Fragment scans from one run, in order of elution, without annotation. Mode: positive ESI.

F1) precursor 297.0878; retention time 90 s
103.0752 / 19
110.0278 / 15
110.9713 / 17
117.9628 / 19
122.0723 / 14
124.0503 / 17
129.0628 / 13
134.0294 / 20
134.0570 / 22
136.9621 / 14
146.9863 / 6
169.0141 / 9
172.1096 / 12
176.9471 / 17
187.0818 / 15
194.1263 / 13
201.0971 / 38
202.1096 / 100
202.1405 / 14
203.1108 / 16
203.1320 / 17
203.1831 / 9
207.0550 / 19
239.9066 / 21
240.9249 / 11
253.1197 / 11
253.1608 / 5

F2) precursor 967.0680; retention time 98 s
123.9330 / 9
346.0536 / 8
393.3293 / 16
476.7726 / 7
659.8347 / 17
674.7069 / 13
771.8651 / 12
921.2201 / 13
922.0208 / 100
922.9906 / 27
924.0247 / 8
927.1552 / 9
927.3986 / 9
942.7269 / 11

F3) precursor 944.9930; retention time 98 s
115.0351 / 86
123.9352 / 100
699.2902 / 56
770.7596 / 44
785.7050 / 36
797.6656 / 48
803.9789 / 66
806.7972 / 66
865.9483 / 72
926.0890 / 56
931.6691 / 45

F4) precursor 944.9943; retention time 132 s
267.1101 / 23
546.9126 / 18
690.7759 / 20
710.4821 / 30
755.8439 / 19
775.5751 / 23
788.7884 / 31
789.8284 / 29
944.9813 / 100

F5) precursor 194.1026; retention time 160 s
94.0410 / 17
95.0510 / 19
96.0559 / 33
108.0569 / 76
110.0730 / 78
120.0577 / 21
121.0532 / 29
122.0590 / 40
124.0492 / 21
135.0323 / 17
135.0638 / 44
136.0752 / 28
137.0814 / 53
137.8860 / 20
142.0629 / 18
147.0250 / 16
148.0380 / 29
148.0555 / 19
149.0357 / 22
150.0511 / 27
150.0759 / 100
151.0606 / 32
151.0870 / 30
164.0547 / 33
165.0789 / 19
176.0562 / 19
179.0819 / 19
194.1014 / 32

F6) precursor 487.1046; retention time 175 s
102.0554 / 6
129.0742 / 5
185.1353 / 5
186.1250 / 4
201.1261 / 8
211.0575 / 18
229.1156 / 5
230.1652 / 5
242.0012 / 5
243.1109 / 5
254.1167 / 5
255.0474 / 100
256.0466 / 15
257.0591 / 6
264.1420 / 5
273.0620 / 5
275.0523 / 5
290.0224 / 5
302.0702 / 5
304.2602 / 5
305.1009 / 5
310.1237 / 5
313.7793 / 5
324.2186 / 4
361.1268 / 5
419.1505 / 5
467.0025 / 5
472.1647 / 5

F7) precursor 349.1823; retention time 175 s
102.0514 / 12
108.0807 / 12
115.0864 / 10
116.0491 / 11
120.0821 / 10
130.0959 / 13
147.1167 / 10
150.0252 / 10
173.0640 / 13
184.9999 / 11
185.0649 / 11
198.9896 / 11
203.0386 / 13
210.0889 / 16
226.1191 / 13
229.0735 / 13
230.9660 / 11
235.1099 / 12
241.9053 / 10
253.0850 / 11
255.0645 / 10
260.9913 / 11
276.9336 / 10
277.0561 / 13
308.8702 / 16
330.0896 / 13
332.1756 / 10
349.1848 / 100

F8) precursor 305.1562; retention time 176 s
116.0684 / 17
119.9118 / 17
128.0722 / 23
130.0618 / 17
134.9433 / 18
136.0878 / 16
145.0960 / 17
152.0551 / 25
153.0556 / 17
164.1136 / 17
164.9688 / 18
164.9867 / 17
166.0493 / 19
169.0478 / 15
171.0591 / 21
175.1279 / 20
177.9731 / 20
185.0459 / 20
186.0055 / 17
200.0099 / 15
200.8946 / 21
201.0329 / 21
213.1053 / 19
221.0158 / 15
253.1609 / 16
282.9436 / 17
301.9248 / 17
305.1577 / 100

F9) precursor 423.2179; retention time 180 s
120.0839 / 9
131.0623 / 10
164.0676 / 10
173.1319 / 11
176.0771 / 11
177.0397 / 10
183.1448 / 9
185.0376 / 11
187.0872 / 9
190.0331 / 9
193.0048 / 10
204.0863 / 9
207.0336 / 11
217.1040 / 11
224.1391 / 9
246.0830 / 9
247.1581 / 10
248.1321 / 11
249.0829 / 9
264.1093 / 12
265.0759 / 9
266.1346 / 10
298.1464 / 11
317.0625 / 11
340.0634 / 9
415.0085 / 11
421.1734 / 9
423.2210 / 100

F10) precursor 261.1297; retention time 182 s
102.1237 / 16
103.0542 / 16
116.0717 / 25
117.0718 / 15
120.0817 / 100
121.0827 / 15
134.9456 / 18
138.9722 / 16
139.0358 / 17
150.9871 / 15
153.0703 / 14
161.0028 / 12
161.0458 / 14
163.0243 / 10
166.0954 / 9
167.0201 / 11
168.0143 / 10
168.0788 / 12
172.8964 / 14
180.0821 / 9
180.9270 / 14
185.0973 / 8
189.1427 / 11
190.8929 / 12
225.0818 / 7
230.1228 / 10
232.9299 / 7
239.1581 / 12

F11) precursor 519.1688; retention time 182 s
120.0796 / 9
127.0832 / 9
138.0545 / 9
173.1294 / 10
197.0403 / 100
201.1232 / 10
202.0670 / 9
202.1462 / 10
238.1958 / 9
239.0491 / 18
240.0504 / 18
240.0947 / 11
257.0602 / 11
270.1432 / 10
271.0801 / 58
272.0010 / 9
288.0887 / 9
293.1199 / 10
316.1526 / 10
337.1194 / 8
369.8622 / 9
384.1593 / 10
389.1291 / 10
392.0357 / 9
395.4802 / 11
402.1121 / 9
455.6578 / 9
517.2272 / 10

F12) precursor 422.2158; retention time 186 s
110.0592 / 8
129.1013 / 8
131.0806 / 8
133.0658 / 10
136.0758 / 10
182.0719 / 9
183.1145 / 16
195.1092 / 9
202.9194 / 9
206.1127 / 9
210.9754 / 8
221.0869 / 10
225.0457 / 8
244.1299 / 9
247.0718 / 8
253.1071 / 9
257.1729 / 10
259.1106 / 9
270.1138 / 8
276.0896 / 9
285.1104 / 9
322.1684 / 8
340.1188 / 8
346.1972 / 17
349.1594 / 10
376.2103 / 100
377.2135 / 20
422.2141 / 43

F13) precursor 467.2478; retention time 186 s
101.1087 / 16
103.0550 / 16
139.0405 / 19
145.0577 / 16
156.0766 / 21
156.9829 / 17
158.0695 / 21
173.1320 / 16
183.0722 / 16
183.1436 / 16
187.1091 / 16
194.0820 / 16
220.0671 / 17
270.1498 / 19
300.0707 / 19
302.0217 / 20
324.0215 / 22
332.2227 / 17
336.1555 / 17
337.6642 / 20
353.1253 / 21
359.1238 / 16
370.6780 / 16
380.2181 / 17
392.9388 / 17
407.1487 / 16
423.2222 / 16
467.2481 / 100

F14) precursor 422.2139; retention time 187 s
106.0461 / 13
127.0854 / 15
162.0879 / 13
165.1042 / 17
182.0771 / 26
200.1562 / 15
207.1167 / 14
214.0883 / 15
218.1253 / 14
230.0804 / 16
246.0550 / 17
250.0985 / 16
260.1012 / 14
266.0113 / 12
270.1414 / 17
294.0221 / 13
295.0617 / 13
314.1104 / 14
328.1504 / 14
338.1834 / 14
340.1075 / 14
345.1877 / 14
369.1352 / 14
376.2108 / 100
377.2213 / 29
392.1695 / 14
393.2304 / 14
422.2164 / 46

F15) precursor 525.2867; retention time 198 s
102.0595 / 8
116.0663 / 10
141.1039 / 9
164.0246 / 9
169.1256 / 9
181.9781 / 7
185.1598 / 9
215.1149 / 8
228.1318 / 8
235.1069 / 9
251.1134 / 9
270.0966 / 9
313.8923 / 9
339.2791 / 8
352.0924 / 14
358.8501 / 8
360.1028 / 10
373.9578 / 8
387.2709 / 8
395.9944 / 9
403.0193 / 9
410.9688 / 8
411.0495 / 8
422.7031 / 12
429.0566 / 8
469.1556 / 9
490.1366 / 7
525.2902 / 100

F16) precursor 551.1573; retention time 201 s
115.9641 / 18
120.0840 / 18
159.0920 / 16
175.0753 / 16
177.0876 / 18
188.0686 / 16
188.9594 / 16
199.1356 / 17
215.1323 / 17
218.1259 / 16
259.1491 / 17
287.0692 / 100
287.1193 / 19
302.1947 / 18
318.1021 / 16
339.9171 / 16
340.1263 / 19
362.1336 / 17
368.1765 / 16
372.1510 / 20
387.6821 / 18
399.1848 / 19
440.7686 / 16
453.1678 / 17
459.1099 / 16
509.1081 / 16
520.1465 / 20
532.6895 / 18

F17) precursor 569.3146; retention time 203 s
112.0895 / 19
117.0934 / 20
130.0472 / 19
155.0812 / 21
157.0478 / 15
211.1200 / 18
231.0749 / 15
235.1130 / 15
301.1370 / 16
303.1122 / 18
311.1409 / 16
318.2121 / 15
369.1853 / 20
390.8941 / 17
416.1409 / 17
418.0879 / 28
428.1253 / 16
431.1077 / 19
455.0593 / 15
460.0955 / 15
482.9066 / 16
484.8328 / 17
487.0659 / 15
490.9431 / 17
504.0734 / 15
510.2628 / 16
525.2151 / 15
569.3146 / 100

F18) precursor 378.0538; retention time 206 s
118.0839 / 17
120.0810 / 18
129.0719 / 17
129.1020 / 38
164.1086 / 16
178.1644 / 21
184.9578 / 100
185.1001 / 18
185.9594 / 25
186.9556 / 75
190.1403 / 17
193.0990 / 18
194.0765 / 19
194.1026 / 46
195.1073 / 25
197.0572 / 17
201.1261 / 17
203.0952 / 17
208.1234 / 19
223.0442 / 24
241.9733 / 18
243.0953 / 21
277.1190 / 16
282.9872 / 21
316.0730 / 19
317.1868 / 25
356.8997 / 17
357.2155 / 17

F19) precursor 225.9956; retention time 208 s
99.0443 / 6
101.9509 / 12
104.0616 / 7
105.0485 / 6
105.0710 / 7
116.0556 / 12
118.9397 / 5
119.0617 / 7
121.1047 / 7
123.0506 / 6
125.0588 / 6
129.0675 / 7
136.9366 / 6
141.0268 / 12
142.9752 / 7
145.0602 / 7
146.0707 / 100
146.0930 / 8
147.0791 / 72
148.0821 / 9
151.0214 / 6
162.0197 / 5
192.1104 / 7
211.0536 / 7
213.1462 / 6
221.1255 / 7
223.9944 / 6
225.9954 / 26

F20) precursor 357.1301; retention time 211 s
101.9510 / 15
107.0446 / 15
117.0590 / 21
129.1037 / 16
135.0663 / 100
136.0707 / 20
138.0638 / 19
158.0620 / 21
159.1649 / 20
167.0537 / 17
168.0790 / 16
184.0808 / 16
189.0585 / 20
195.0371 / 19
199.1132 / 17
205.9129 / 19
207.0768 / 20
219.0967 / 52
223.1306 / 16
225.9816 / 15
235.1863 / 15
251.9277 / 17
254.1596 / 16
271.0797 / 15
274.0971 / 16
284.1772 / 15
293.0827 / 15
331.2188 / 17

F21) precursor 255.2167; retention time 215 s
97.0790 / 25
97.1031 / 39
105.0688 / 19
107.0825 / 17
114.1036 / 100
115.1098 / 18
116.9663 / 19
117.9585 / 17
122.0459 / 21
125.0971 / 43
128.1186 / 19
129.1124 / 19
133.0658 / 17
138.0286 / 17
143.0822 / 20
154.1236 / 68
157.0776 / 20
158.9313 / 21
168.0969 / 22
182.9887 / 18
193.8796 / 19
195.1839 / 35
196.1672 / 68
197.1686 / 27
198.1852 / 22
202.9279 / 17
221.1785 / 24
255.2202 / 30

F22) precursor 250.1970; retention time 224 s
105.0687 / 15
107.0526 / 15
109.1091 / 13
113.0606 / 17
121.1023 / 14
124.9896 / 13
127.0382 / 16
129.0695 / 15
141.0717 / 13
143.0416 / 15
162.0524 / 13
162.1233 / 14
162.9377 / 13
167.0070 / 18
173.1449 / 15
180.9268 / 16
182.9347 / 13
183.1566 / 15
191.1155 / 13
191.1664 / 100
202.9560 / 13
202.9759 / 16
206.9218 / 13
211.1486 / 30
217.1772 / 13
229.0822 / 14
238.9948 / 17
247.2175 / 13

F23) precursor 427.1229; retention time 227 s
127.1214 / 9
141.0737 / 13
143.9382 / 13
151.0190 / 9
158.0793 / 11
184.0403 / 9
187.1122 / 9
188.1168 / 99
189.1196 / 31
192.1821 / 9
197.9120 / 11
200.0551 / 9
212.0667 / 9
229.9328 / 9
241.0271 / 12
245.0729 / 10
251.9466 / 10
269.2570 / 10
273.9972 / 9
298.9033 / 9
321.9114 / 10
323.2268 / 9
333.1796 / 27
349.1967 / 12
391.2404 / 9
395.2541 / 11
411.1099 / 10
427.1224 / 100

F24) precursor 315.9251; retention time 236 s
136.0739 / 16
148.0775 / 44
149.0784 / 13
151.0971 / 16
157.1026 / 12
166.0862 / 21
167.0858 / 12
187.1091 / 14
194.0826 / 100
196.0611 / 12
196.1279 / 15
216.9576 / 15
220.9784 / 27
222.9829 / 20
234.1130 / 12
255.7832 / 13
257.1282 / 13
259.9441 / 24
260.9410 / 13
261.8777 / 32
271.1385 / 20
286.0992 / 16
292.9235 / 12
299.9034 / 73
300.9004 / 15
301.8994 / 39
314.1000 / 12
314.1882 / 14

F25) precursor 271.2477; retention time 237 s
95.0870 / 29
98.0958 / 10
100.1124 / 100
101.1161 / 19
112.0093 / 11
112.0872 / 10
125.1072 / 30
140.0042 / 11
142.1322 / 54
143.1392 / 20
156.0914 / 10
159.1600 / 11
184.1642 / 9
188.8142 / 9
199.1691 / 10
200.1646 / 9
201.9565 / 10
206.9276 / 9
209.2012 / 10
212.2012 / 27
213.1987 / 11
214.0009 / 9
229.2299 / 11
244.0206 / 13
254.2229 / 31
265.0999 / 9
266.1086 / 9
271.2516 / 12

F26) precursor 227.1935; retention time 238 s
105.0709 / 10
119.0883 / 5
121.1026 / 5
123.1056 / 7
124.1126 / 11
125.0659 / 6
133.1003 / 6
136.1101 / 8
137.0598 / 5
138.1150 / 5
150.1262 / 6
151.1337 / 6
161.1360 / 5
165.0735 / 5
171.1162 / 5
173.1299 / 7
182.1478 / 8
183.1199 / 5
183.1528 / 6
185.1289 / 5
187.1476 / 9
193.0214 / 6
201.1569 / 5
203.1721 / 9
212.0287 / 5
218.0815 / 6
218.1887 / 100
219.1896 / 11

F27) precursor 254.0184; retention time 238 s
91.0543 / 17
93.0745 / 16
159.0516 / 20
160.0842 / 22
166.0774 / 15
179.0286 / 16
180.0739 / 17
189.0823 / 19
190.0334 / 15
192.0331 / 15
194.9355 / 16
205.0453 / 18
206.0450 / 32
207.0523 / 33
212.9849 / 26
218.9406 / 18
223.9795 / 51
224.1897 / 18
224.9931 / 20
225.1234 / 16
226.9823 / 18
238.0021 / 23
239.9924 / 17
245.0046 / 74
246.0096 / 26
247.0029 / 28
252.0066 / 23
254.0174 / 100

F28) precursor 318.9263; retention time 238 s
102.0493 / 17
105.0647 / 13
118.0340 / 24
128.0631 / 15
128.1104 / 16
140.1125 / 15
153.0161 / 18
158.9262 / 19
160.0748 / 15
172.0442 / 21
174.1073 / 14
189.9179 / 15
193.0739 / 18
194.9312 / 18
213.9980 / 16
218.1932 / 14
220.9810 / 56
221.9782 / 17
222.9518 / 14
222.9799 / 100
228.1344 / 14
240.1038 / 21
253.0562 / 15
263.0495 / 16
298.8340 / 19
299.8981 / 39
301.8973 / 24
302.9010 / 16

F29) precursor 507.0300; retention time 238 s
120.0795 / 19
121.0673 / 18
155.1083 / 18
173.1371 / 22
188.1175 / 18
207.0994 / 18
209.0458 / 18
245.1847 / 17
250.0639 / 20
260.0627 / 18
268.0243 / 17
277.0260 / 17
281.0352 / 20
298.2563 / 18
322.1717 / 17
331.9322 / 29
360.1324 / 17
397.6747 / 21
398.0280 / 20
399.1922 / 17
400.4577 / 19
421.6514 / 24
439.1566 / 17
439.5196 / 17
461.2439 / 17
463.9748 / 41
505.0333 / 100
507.0323 / 90

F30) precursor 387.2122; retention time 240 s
102.0514 / 16
103.9174 / 17
121.0980 / 21
122.0569 / 20
125.1322 / 16
139.0358 / 21
149.1221 / 18
154.0508 / 31
166.0570 / 17
180.0660 / 21
183.1125 / 17
211.1432 / 18
221.9250 / 17
240.8322 / 18
283.0976 / 20
285.1170 / 21
293.0722 / 19
314.2119 / 48
316.8607 / 18
332.2007 / 17
338.2201 / 21
343.2345 / 23
344.2217 / 100
349.1109 / 21
349.1927 / 17
360.2098 / 34
361.0169 / 19
372.2121 / 18

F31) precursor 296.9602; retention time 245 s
100.0748 / 7
114.9242 / 7
127.0406 / 10
132.0531 / 7
140.9714 / 8
155.0589 / 6
164.9663 / 7
166.0449 / 7
170.0039 / 7
180.1703 / 7
181.0779 / 26
202.0500 / 7
203.0101 / 7
215.0411 / 7
216.0428 / 51
217.0450 / 12
218.0419 / 16
219.0483 / 8
248.9167 / 7
261.9913 / 6
268.9441 / 7
279.9402 / 27
280.9394 / 8
281.9377 / 41
282.9416 / 11
283.9366 / 16
294.9631 / 38
296.9608 / 100

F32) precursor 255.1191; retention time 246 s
93.9849 / 12
98.9630 / 11
102.0232 / 11
110.9734 / 14
117.0782 / 11
120.0294 / 12
126.0890 / 12
130.8869 / 12
132.0370 / 12
132.9257 / 12
141.0682 / 18
143.0822 / 14
145.0312 / 13
150.9772 / 12
151.0139 / 12
151.0555 / 12
152.0620 / 45
153.0654 / 15
165.0678 / 37
166.0785 / 26
167.0854 / 100
168.0900 / 32
193.0298 / 15
195.0368 / 12
200.0717 / 12
227.0836 / 12
234.0794 / 14
234.9388 / 15

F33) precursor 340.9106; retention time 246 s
119.0857 / 9
130.0845 / 8
137.0949 / 9
139.0357 / 10
144.0598 / 10
148.0837 / 8
170.9627 / 9
181.0757 / 11
182.0781 / 8
185.0539 / 9
204.9200 / 9
206.9220 / 12
206.9621 / 8
216.0906 / 8
221.9605 / 11
224.9444 / 10
226.2656 / 9
258.9860 / 12
259.9994 / 19
260.9903 / 18
261.9914 / 13
323.8845 / 16
324.8852 / 8
325.8854 / 30
327.8884 / 13
328.8972 / 8
338.9131 / 20
340.9107 / 100

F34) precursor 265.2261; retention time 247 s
92.0788 / 15
98.0971 / 17
100.0777 / 10
105.0715 / 16
106.0953 / 5
107.0876 / 11
112.1101 / 7
121.0869 / 7
127.0983 / 100
129.1384 / 8
133.1048 / 6
138.9817 / 5
140.1417 / 5
142.1634 / 5
152.1265 / 5
164.1434 / 13
171.1539 / 7
182.1884 / 8
183.1502 / 17
184.1548 / 5
190.1581 / 5
191.1684 / 7
194.1499 / 6
195.1512 / 12
197.1647 / 15
202.1642 / 5
210.1835 / 14
213.1551 / 11

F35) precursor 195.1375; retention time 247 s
95.0897 / 4
107.0959 / 5
115.0521 / 4
121.0607 / 6
122.9996 / 5
130.9347 / 5
130.9985 / 4
131.0599 / 5
131.1033 / 5
132.0681 / 100
133.0712 / 28
135.0588 / 5
140.9476 / 4
143.0011 / 4
145.0761 / 68
146.0806 / 9
147.0827 / 6
149.1021 / 6
155.0067 / 4
157.0850 / 4
158.9663 / 5
159.0906 / 18
160.0934 / 4
161.0932 / 4
173.1083 / 7
187.1215 / 22
188.1311 / 4
195.1381 / 38

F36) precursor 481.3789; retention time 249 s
115.0371 / 6
116.8801 / 7
124.1101 / 7
137.0574 / 6
185.1323 / 7
187.1524 / 5
190.0028 / 5
207.1194 / 7
211.1341 / 6
239.0963 / 6
242.1866 / 6
245.1254 / 6
251.1252 / 16
257.0736 / 5
283.0102 / 6
292.1085 / 5
302.0523 / 5
308.1985 / 5
313.2431 / 5
320.1030 / 6
323.0544 / 6
337.1166 / 6
344.9988 / 5
388.1988 / 6
396.3382 / 5
421.0425 / 5
441.1689 / 5
481.3787 / 100

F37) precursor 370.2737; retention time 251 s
107.0887 / 8
134.0955 / 11
135.0984 / 11
136.1088 / 13
145.1009 / 8
147.1385 / 9
148.1121 / 10
149.1159 / 18
150.1284 / 14
160.1125 / 11
161.1394 / 8
162.1265 / 45
163.1338 / 9
165.1019 / 8
175.1306 / 8
181.1307 / 9
190.1580 / 9
213.0503 / 8
220.1666 / 8
245.1352 / 8
255.0423 / 9
256.1719 / 8
289.9396 / 9
351.3272 / 8
353.9142 / 14
356.2640 / 11
367.9475 / 8
370.2761 / 100

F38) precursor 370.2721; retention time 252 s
117.0742 / 10
120.9209 / 13
126.0737 / 11
131.0011 / 11
135.1055 / 23
136.9275 / 10
148.1107 / 18
151.0436 / 11
160.1092 / 19
162.1298 / 34
188.1454 / 12
191.1656 / 12
198.1206 / 11
202.1579 / 11
221.1908 / 12
225.0673 / 13
237.0765 / 11
257.0553 / 10
261.0368 / 13
279.1075 / 11
280.2258 / 10
282.9174 / 11
304.2919 / 11
307.1628 / 11
326.0995 / 12
353.2615 / 11
355.9234 / 21
370.2751 / 100

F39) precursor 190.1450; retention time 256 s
91.0430 / 6
105.9580 / 5
108.0674 / 26
108.0845 / 9
108.9076 / 5
109.0694 / 7
121.0763 / 31
122.0778 / 6
123.0903 / 8
127.9619 / 8
132.0680 / 100
133.0712 / 34
134.0709 / 8
135.0841 / 6
143.0750 / 5
145.0774 / 40
146.0831 / 14
147.0828 / 6
148.9496 / 7
153.0728 / 6
157.0751 / 5
159.0894 / 7
163.1234 / 11
163.1411 / 6
164.1263 / 7
169.0089 / 10
187.1235 / 6
190.1460 / 50

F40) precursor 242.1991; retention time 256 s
100.0747 / 26
103.0570 / 16
109.0843 / 18
109.1009 / 16
124.1155 / 22
128.0159 / 15
130.0958 / 17
133.1035 / 15
135.1176 / 27
136.1180 / 18
138.9888 / 15
141.0493 / 15
141.0895 / 15
145.1008 / 14
150.1246 / 18
151.1313 / 19
156.9963 / 16
160.1303 / 19
163.1513 / 15
176.1422 / 18
199.1298 / 14
199.1495 / 16
204.1681 / 14
211.1806 / 15
212.1886 / 100
213.1951 / 14
233.2033 / 15
242.1962 / 18

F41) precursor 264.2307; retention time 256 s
95.0839 / 11
105.0729 / 10
109.0655 / 22
109.0995 / 12
110.1114 / 13
114.1042 / 11
116.9297 / 10
118.0903 / 9
119.0850 / 11
121.0629 / 18
127.0046 / 11
133.0612 / 10
134.9433 / 10
144.0789 / 13
150.0909 / 11
154.9126 / 15
157.0576 / 9
166.0569 / 9
175.0067 / 10
188.1449 / 11
198.1593 / 9
208.1204 / 11
232.8479 / 10
236.1973 / 13
240.1656 / 13
244.1731 / 13
255.1120 / 9
264.2316 / 100

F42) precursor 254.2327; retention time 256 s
92.0800 / 9
96.0800 / 12
98.0974 / 18
99.1036 / 5
99.9852 / 9
117.9952 / 11
119.1198 / 5
127.0985 / 100
134.0110 / 11
142.1574 / 17
148.0595 / 6
166.0672 / 6
168.1750 / 14
169.1797 / 6
172.9304 / 6
182.9941 / 6
183.1491 / 25
183.1933 / 6
184.1473 / 7
188.1189 / 6
195.9328 / 6
197.1637 / 21
207.0336 / 6
212.9485 / 9
213.1547 / 6
238.9919 / 7
242.0878 / 5
242.1497 / 6

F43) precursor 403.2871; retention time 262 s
103.0551 / 17
105.0668 / 16
113.0756 / 17
136.0739 / 17
165.0661 / 16
168.0841 / 21
183.0831 / 18
187.0683 / 19
231.1321 / 16
235.0733 / 16
250.0957 / 17
254.9120 / 15
263.0563 / 19
266.0116 / 16
271.0696 / 15
280.0588 / 18
287.0865 / 17
306.1098 / 19
313.0817 / 18
334.1881 / 16
344.2337 / 18
357.1404 / 20
357.2871 / 17
359.1855 / 16
369.1815 / 15
371.2148 / 22
375.1709 / 17
403.2843 / 100

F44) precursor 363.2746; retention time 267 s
96.0553 / 16
97.0776 / 19
112.0848 / 47
113.1011 / 16
116.1114 / 16
148.0767 / 20
159.1178 / 17
173.9475 / 20
174.0945 / 17
177.0930 / 17
181.0986 / 15
194.0434 / 17
206.9938 / 15
215.1692 / 24
218.1143 / 17
229.0676 / 14
234.1840 / 30
235.1905 / 14
243.0800 / 17
244.1658 / 16
254.1628 / 16
285.2393 / 28
286.2150 / 100
287.2203 / 14
303.2390 / 28
328.2389 / 25
345.2653 / 96
346.2608 / 42

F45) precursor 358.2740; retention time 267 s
96.0802 / 20
117.0698 / 18
145.0626 / 20
148.1106 / 38
162.9838 / 17
177.1505 / 18
178.1273 / 23
183.0105 / 19
185.0163 / 19
199.1071 / 17
204.1319 / 18
204.1774 / 20
220.1618 / 17
226.0714 / 17
238.9245 / 23
239.1861 / 19
244.0863 / 19
259.1909 / 22
272.1326 / 20
297.2095 / 19
301.2166 / 18
304.1840 / 21
306.7579 / 21
310.2465 / 19
323.2662 / 19
340.2666 / 100
341.2645 / 39
358.2724 / 80

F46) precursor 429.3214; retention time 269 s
109.0981 / 17
117.0719 / 18
122.0989 / 17
137.0461 / 18
137.0811 / 16
147.1217 / 23
158.9967 / 17
163.0296 / 15
176.0432 / 18
178.0477 / 17
188.1067 / 15
192.1135 / 19
193.1229 / 20
209.1296 / 19
217.1161 / 18
328.2267 / 32
333.6683 / 16
343.1133 / 16
346.0911 / 16
347.1174 / 16
370.2755 / 58
385.2371 / 18
387.2984 / 16
389.1689 / 16
412.2206 / 16
412.2942 / 48
413.2921 / 29
429.3241 / 100

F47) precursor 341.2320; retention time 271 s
97.0762 / 12
144.0910 / 9
183.1166 / 15
185.1333 / 12
190.0964 / 13
212.1446 / 26
213.1469 / 20
217.0397 / 10
228.1324 / 12
230.1538 / 15
231.1531 / 10
240.1378 / 54
241.1040 / 12
241.1405 / 16
254.1907 / 47
255.1922 / 28
279.1815 / 31
280.1891 / 12
281.2017 / 12
282.1847 / 100
283.1878 / 25
284.1986 / 9
296.2131 / 22
297.2106 / 10
307.1798 / 20
324.2060 / 20
326.2203 / 16
341.2355 / 23

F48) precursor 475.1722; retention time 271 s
136.0739 / 5
148.0620 / 4
157.1001 / 4
174.0629 / 5
236.1546 / 5
242.1250 / 5
244.1639 / 4
269.0976 / 13
270.1107 / 4
294.1024 / 4
323.0943 / 5
329.0742 / 4
333.1773 / 4
343.1388 / 4
353.1344 / 5
354.1464 / 5
357.1403 / 4
371.1533 / 4
373.0728 / 5
380.1056 / 5
381.0490 / 4
385.1898 / 4
391.1413 / 76
392.1401 / 19
414.1257 / 4
419.1390 / 4
473.2304 / 5
475.1730 / 100

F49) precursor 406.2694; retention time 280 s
105.0302 / 15
126.0981 / 16
145.0650 / 17
159.0846 / 15
165.0687 / 15
172.0863 / 15
203.1351 / 21
206.1503 / 16
208.1707 / 19
210.2074 / 15
238.0609 / 20
239.0661 / 16
250.1021 / 17
250.1856 / 15
255.1346 / 15
304.2395 / 16
316.2485 / 18
321.2195 / 19
330.2504 / 20
331.2430 / 21
359.2046 / 18
362.2781 / 20
364.2767 / 15
372.2593 / 33
377.2130 / 17
389.2894 / 26
404.2693 / 32
406.2696 / 100

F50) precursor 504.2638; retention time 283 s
112.0917 / 10
144.0385 / 12
146.0999 / 11
241.9178 / 11
248.1357 / 15
265.0356 / 11
270.1107 / 11
303.1505 / 10
321.6509 / 11
326.1567 / 12
326.2574 / 10
341.1770 / 11
357.0955 / 10
357.6749 / 11
359.1858 / 10
371.1421 / 12
376.1238 / 12
378.3038 / 11
383.1072 / 10
390.3279 / 11
428.3520 / 10
431.6742 / 14
433.2635 / 15
446.2971 / 10
456.2532 / 11
466.2161 / 10
501.3829 / 12
504.2658 / 100

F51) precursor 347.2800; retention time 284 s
119.0808 / 14
135.0938 / 14
138.0193 / 17
145.1033 / 15
148.1105 / 16
150.0920 / 74
151.0898 / 21
161.1317 / 15
164.1137 / 15
188.1095 / 21
192.1110 / 84
193.1239 / 18
210.1033 / 15
216.1317 / 15
219.0409 / 16
246.2113 / 14
249.0549 / 16
256.9942 / 19
260.2427 / 16
274.1849 / 17
288.2301 / 100
289.2378 / 34
300.1294 / 18
305.2563 / 36
314.2248 / 15
330.2537 / 24
331.2586 / 18
347.2800 / 86

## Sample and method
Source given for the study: Scleractinia
Acquired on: maXis
Preparation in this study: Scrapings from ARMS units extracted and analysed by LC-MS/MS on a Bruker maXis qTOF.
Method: maXis qTOF LC-MS
Material: ARMS unit scrapings
Setting: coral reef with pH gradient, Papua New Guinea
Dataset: Papua New Guinea pH gradient ARMS
Tags: marine, coral, ARMS
